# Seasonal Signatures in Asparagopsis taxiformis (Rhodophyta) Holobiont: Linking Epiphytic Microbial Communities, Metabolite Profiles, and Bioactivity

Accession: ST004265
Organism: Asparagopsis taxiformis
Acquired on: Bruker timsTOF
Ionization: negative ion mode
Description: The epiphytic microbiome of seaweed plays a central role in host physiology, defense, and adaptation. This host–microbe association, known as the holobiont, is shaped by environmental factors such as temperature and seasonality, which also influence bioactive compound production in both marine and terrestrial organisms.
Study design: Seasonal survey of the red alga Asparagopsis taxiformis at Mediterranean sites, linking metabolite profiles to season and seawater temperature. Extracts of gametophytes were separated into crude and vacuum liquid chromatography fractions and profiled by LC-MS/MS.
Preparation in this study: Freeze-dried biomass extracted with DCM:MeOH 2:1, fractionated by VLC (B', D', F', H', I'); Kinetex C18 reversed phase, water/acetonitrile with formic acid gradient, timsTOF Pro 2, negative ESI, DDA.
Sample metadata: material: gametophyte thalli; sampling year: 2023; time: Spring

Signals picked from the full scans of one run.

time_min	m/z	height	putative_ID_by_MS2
7.15	325.1853	1.9e4
7.15	794.8562	8.9e3
7.17	714.9301	1.4e4
7.17	616.4932	9.5e3
7.17	620.4899	8.4e3
7.19	618.4912	1.0e4
7.19	293.1786	6.5e3
7.21	456.6404	7.5e3
7.23	350.7528	6.2e3
7.27	343.1923	2.7e4
7.29	384.6734	1.2e4
7.29	386.6720	7.4e3
7.29	382.6756	7.1e3
7.31	295.2287	1.2e4
7.38	339.2010	1.4e4
7.38	419.3538	1.0e4
7.43	225.1867	1.0e4
7.45	445.1230	6.1e3
7.47	524.6847	8.2e3
7.47	430.7428	7.9e3
7.47	428.7450	7.6e3
7.49	499.3105	9.6e3
7.51	160.8433	1.8e4
7.51	158.8454	8.8e3
7.51	162.8412	8.2e3
7.55	213.1865	1.8e5
7.57	796.8719	7.8e3
7.57	280.8286	6.2e3
7.59	716.9455	2.9e4
7.61	496.6901	3.9e4
7.61	494.6917	2.5e4
7.61	473.2839	1.3e4
7.61	492.6935	6.5e3
7.61	500.6863	6.2e3
7.63	297.2444	4.6e4
7.63	337.2391	6.1e3
7.66	345.2478	3.5e4
7.73	251.2023	1.4e4
7.77	299.2026	1.8e5
7.79	289.0103	2.2e4
7.86	447.1390	2.4e4
7.86	425.1569	2.0e4
7.86	609.0156	8.5e3
7.86	487.1312	6.2e3
7.88	233.1553	7.7e4
7.88	239.2024	1.9e4
7.93	592.6669	9.4e3
7.93	590.6689	8.3e3
7.97	548.6172	1.0e4
7.97	550.6148	8.7e3
7.99	255.2338	4.3e4
7.99	594.5652	2.7e4
7.99	592.5669	2.4e4
7.99	596.5630	1.7e4
7.99	590.5690	1.0e4
8.02	227.2023	3.3e6
8.02	638.5147	6.9e4
8.02	636.5169	5.2e4
8.02	642.5111	2.1e4
8.02	634.5191	2.1e4
8.02	353.7792	2.0e4
8.02	160.8435	1.9e4
8.02	351.7811	1.9e4
8.02	240.7522	1.5e4
8.02	238.7543	1.4e4
8.02	158.8456	1.1e4
8.02	162.8415	9.1e3
8.02	576.5989	8.1e3
8.02	574.6012	7.8e3
8.02	349.7832	7.6e3
8.07	253.2184	2.1e4
8.09	840.8272	2.7e4
8.09	242.7908	6.9e3
8.12	250.1458	4.4e4
8.12	277.2182	1.5e4
8.12	740.9453	8.1e3
8.12	472.9569	7.1e3
8.12	486.9727	6.1e3
8.15	116.9288	2.1e4
8.17	431.6899	1.0e4
8.17	433.6876	7.4e3
8.17	429.6920	7.0e3
8.21	624.4991	2.9e4
8.21	622.5010	2.2e4
8.21	620.5029	9.5e3
8.21	628.4949	8.6e3
8.27	253.2181	7.8e5
8.27	205.1603	3.5e5
8.27	323.8866	1.1e4
8.32	311.2602	1.5e4
8.32	458.6741	7.0e3
8.36	405.2691	7.9e3
8.36	646.6951	7.4e3
8.36	648.6930	6.5e3
8.43	387.7400	1.8e4
8.43	385.7420	1.6e4
8.43	389.7375	7.9e3
8.43	379.2764	7.6e3
8.45	303.2339	8.2e4
8.45	218.8315	1.2e4
8.45	281.2495	1.1e4
8.45	229.1607	7.1e3
8.45	635.2832	6.3e3
8.48	431.6897	6.4e4
8.48	429.6916	4.2e4
8.48	427.6936	1.1e4
8.48	435.6857	9.4e3
8.50	241.2179	9.9e5
8.52	414.9071	2.4e4
8.52	214.8355	1.2e4
8.52	872.8526	9.8e3
8.52	437.0732	6.1e3
8.54	216.8335	2.3e4
8.57	279.2337	2.9e5
8.57	353.3069	1.8e4
8.63	373.0681	1.2e4
8.63	662.5136	7.6e3
8.65	301.2182	7.5e4
8.68	509.6005	1.4e4
8.68	511.5983	1.3e4
8.68	484.3065	6.9e3
8.68	507.6028	6.8e3
8.68	513.5959	6.5e3
8.76	267.2337	1.0e5
8.76	306.2000	8.9e3
8.78	352.3227	1.2e4
8.78	412.3441	1.1e4
8.81	351.2912	7.5e3
8.81	319.2285	7.1e3
8.83	866.8416	7.1e3
8.85	372.9639	2.4e4
8.85	374.9620	1.5e4
8.85	370.9660	1.3e4
8.85	554.8046	1.1e4
8.85	233.1916	9.0e3
8.85	457.3333	8.0e3
8.85	403.3588	7.8e3
8.85	385.3480	7.7e3
8.85	429.3392	7.1e3
8.85	552.8064	6.6e3
8.85	556.8020	6.4e3
8.88	305.2494	6.6e4
8.90	460.6720	9.5e3
8.90	462.6698	7.9e3
8.95	711.4238	7.1e3
8.98	255.2336	1.9e7
8.98	126.9053	1.5e6
8.98	255.7125	1.2e5
8.98	585.5294	9.9e4
8.98	255.6891	7.8e4
8.98	511.4740	7.7e4
8.98	255.4699	7.1e4
8.98	345.0730	6.9e4
8.98	255.7023	6.6e4
8.98	533.4564	6.0e4	C32H62NaO4-
8.98	439.1725	4.5e4
8.98	420.9502	3.5e4
8.98	418.9520	3.4e4
8.98	255.5706	3.0e4
8.98	255.5512	3.0e4
8.98	255.5309	2.5e4
8.98	255.6582	2.5e4
8.98	255.6225	2.4e4
8.98	255.6738	2.4e4
8.98	255.6388	2.3e4
8.98	663.5070	2.3e4
8.98	255.7948	1.8e4
8.98	255.7392	1.7e4
8.98	255.8237	1.6e4
8.98	728.9456	1.6e4
8.98	337.2369	1.5e4
8.98	256.0576	1.4e4
8.98	323.2214	1.4e4
8.98	561.4387	1.3e4
8.98	256.1249	1.3e4
8.98	729.6268	1.3e4
8.98	256.0178	1.3e4
8.98	256.3821	1.1e4
8.98	293.2496	9.1e3
8.98	475.1492	7.3e3
9.01	295.2264	1.1e4
9.04	455.3539	1.6e4
9.07	355.0573	1.8e4
9.10	409.2659	8.4e3
9.13	303.2338	1.6e5
9.16	672.2940	1.4e4
9.16	331.2654	9.3e3
9.19	281.2497	6.8e6
9.19	611.5455	4.1e4
9.19	506.3864	2.6e4
9.19	331.0577	2.2e4
9.19	658.2789	2.1e4
9.19	460.3809	1.7e4
9.19	585.4885	1.4e4
9.19	349.2371	9.5e3
9.19	689.5231	9.3e3
9.19	477.3598	8.6e3
9.19	321.2425	8.2e3
9.19	281.7260	7.1e3
9.19	339.2085	6.6e3
9.19	755.6424	6.0e3
9.22	496.3626	7.6e3
9.25	295.2653	1.2e4
9.25	491.3759	6.7e3
9.28	695.3136	5.7e5
9.28	681.2978	2.5e5
9.28	499.3653	2.1e4
9.31	444.2455	9.5e3
9.34	443.1230	3.3e4
9.34	479.0998	2.3e4
9.34	415.3074	1.8e4
9.34	445.2405	1.5e4
9.34	288.7793	6.8e3
9.34	501.0814	6.4e3
9.40	307.2652	2.1e5
9.40	407.2663	7.9e4
9.40	690.2850	4.5e4
9.40	467.2876	2.3e4
9.40	525.3805	7.7e3
9.44	443.2432	2.9e4
9.44	676.2716	1.5e4
9.44	494.3502	9.1e3
9.46	269.2495	1.1e6
9.49	408.2686	2.3e4
9.49	453.2720	2.1e4
9.49	599.5455	1.6e4
9.52	479.3752	4.4e5
9.52	465.3595	1.2e5
9.52	172.9109	3.6e4
9.52	419.3536	1.4e4
9.52	419.3176	1.1e4
9.52	491.3757	7.9e3
9.55	686.3100	2.4e5
9.55	323.2602	1.7e4	C20H35O3-
9.55	516.2892	1.5e4
9.55	640.3040	1.3e4
9.55	666.3040	7.0e3
9.58	242.1769	2.1e5	C13H24NO3-
9.58	700.3256	1.1e5	C35H45F3N7O3S-
9.58	470.9697	3.3e4
9.58	680.3194	1.1e4
9.58	765.4843	1.1e4
9.58	476.2771	7.2e3
9.65	295.2651	2.5e5
9.65	658.2788	6.2e4
9.65	672.2945	3.4e4
9.65	652.2883	6.7e3
9.67	157.1238	1.1e5
9.67	395.3176	1.7e4
9.70	720.2957	8.1e3
9.81	369.3021	1.7e4
9.81	451.3438	1.2e4
9.81	415.3223	7.9e3
9.84	711.2906	3.9e4
9.84	697.2750	3.0e4
9.84	527.3965	1.7e4
9.87	473.2833	3.7e4
9.87	493.3545	7.4e3
9.93	417.3238	1.6e4
9.96	283.2652	8.8e6
9.96	658.2789	1.3e5
9.96	613.5611	1.2e5
9.96	672.2945	5.3e4
9.96	757.6578	2.0e4
9.96	896.5453	1.2e4
9.96	714.5824	1.1e4
9.96	351.2528	1.1e4
9.96	488.2581	1.1e4
9.96	612.2734	1.0e4
9.96	283.7135	7.1e3
9.96	589.4702	6.5e3
9.96	341.2241	6.3e3
9.96	648.2500	6.1e3
9.99	581.4070	2.3e4
9.99	610.8671	6.3e3
10.02	480.9543	1.1e4
10.02	476.3390	8.0e3
10.05	477.3589	1.3e4
10.05	678.6054	1.1e4
10.05	383.3175	6.4e3
10.08	309.2807	3.2e5
10.08	312.2918	2.6e4
10.08	527.3965	6.6e3
10.11	686.3099	3.0e5
10.11	700.3256	1.2e5
10.11	640.3041	1.5e4
10.11	476.2769	8.3e3
10.11	496.2833	7.7e3
10.11	391.0219	7.3e3
10.15	516.2890	1.8e4
10.15	676.2783	1.0e4
10.15	724.6110	7.7e3
10.18	395.3903	2.6e4
10.18	445.3693	2.0e4
10.18	507.4067	1.6e4
10.18	227.2024	1.4e4
10.21	679.3974	2.4e4
10.21	451.2942	1.0e4
10.21	459.3277	9.3e3
10.27	335.2966	1.9e4
10.27	693.4132	1.8e4
10.27	720.2954	1.5e4
10.27	328.2869	8.7e3
10.33	311.2964	1.5e5
10.37	697.4084	8.3e3
10.40	389.3102	1.4e5
10.40	375.2945	8.3e4
10.40	459.3273	1.9e4
10.40	407.3174	1.6e4
10.43	637.4336	6.2e3
10.46	329.2891	9.1e4
10.46	323.2964	5.3e4
10.46	443.3541	1.6e4
10.46	397.3331	9.0e3
10.46	239.0605	6.9e3
10.49	297.2807	2.1e5
10.49	461.3644	1.0e4
10.49	663.3672	8.9e3
10.49	493.3906	8.8e3
10.49	627.5766	8.3e3
10.52	540.2568	1.2e4
10.52	625.5063	1.2e4
10.56	493.3546	6.8e3
10.56	428.1467	6.7e3
10.59	447.3486	7.8e3
10.59	607.4592	7.5e3
10.59	423.3490	7.0e3
10.62	417.3387	4.9e4
10.62	463.3441	4.5e4
10.62	477.3594	4.4e4
10.62	668.3196	3.4e4
10.62	479.3749	3.2e4
10.62	465.3591	2.7e4
10.62	304.2655	1.2e4
10.65	682.3348	1.4e4
10.65	679.3979	1.1e4
10.68	365.2858	8.7e4
10.68	653.4611	2.1e4
10.68	411.2913	2.0e4	C27H39O3-
10.68	611.4908	8.3e3
10.71	511.2203	6.8e4
10.71	112.9859	2.7e4
10.71	431.3177	1.2e4
10.71	459.3280	9.3e3
10.74	587.3405	2.7e4
10.74	695.4289	2.0e4
10.74	736.2897	1.4e4
10.74	365.1650	1.3e4
10.74	282.2811	1.1e4
10.74	344.2818	8.8e3
10.74	611.3309	7.3e3
10.78	718.3163	6.8e5	C37H42F2N7O6-
10.78	312.2918	1.9e5
10.78	509.3630	1.3e5
10.78	326.2711	4.4e4
10.78	702.5980	3.5e4
10.78	423.0284	3.3e4
10.78	162.9829	1.8e4
10.78	593.3751	1.8e4
10.78	551.3639	1.6e4
10.78	416.1465	1.0e4
10.78	654.4633	9.5e3
10.78	655.4591	8.7e3
10.78	677.4504	7.9e3
10.78	726.2624	6.9e3
10.81	704.3008	5.7e5
10.81	694.2720	7.8e4
10.81	409.0126	1.3e4
10.81	680.5517	1.0e4
10.81	713.4390	9.2e3
10.81	709.4095	7.8e3
10.84	172.9109	5.1e4
10.84	533.3532	4.5e4
10.84	534.1786	2.2e4
10.84	536.1760	1.5e4
10.84	598.2768	9.6e3
10.84	196.8432	8.4e3
10.84	397.3334	8.2e3
10.87	815.5903	1.3e5
10.87	107.9942	2.2e4
10.87	535.4087	2.0e4
10.87	537.2362	1.5e4
10.87	122.0098	7.4e3
10.90	801.5746	1.8e5
10.90	533.4074	1.4e5
10.90	336.3282	1.0e5
10.90	701.5955	6.4e4
10.90	791.5458	4.5e4
10.90	677.5510	4.3e4
10.90	475.3870	2.7e4
10.90	785.6713	2.7e4
10.90	641.5747	2.4e4
10.90	693.4138	2.2e4
10.90	755.5689	2.2e4
10.90	488.3393	1.6e4
10.90	396.3494	1.4e4
10.90	681.4133	8.9e3
10.90	480.1780	7.1e3
10.90	761.5799	6.1e3
10.93	654.3038	6.4e4
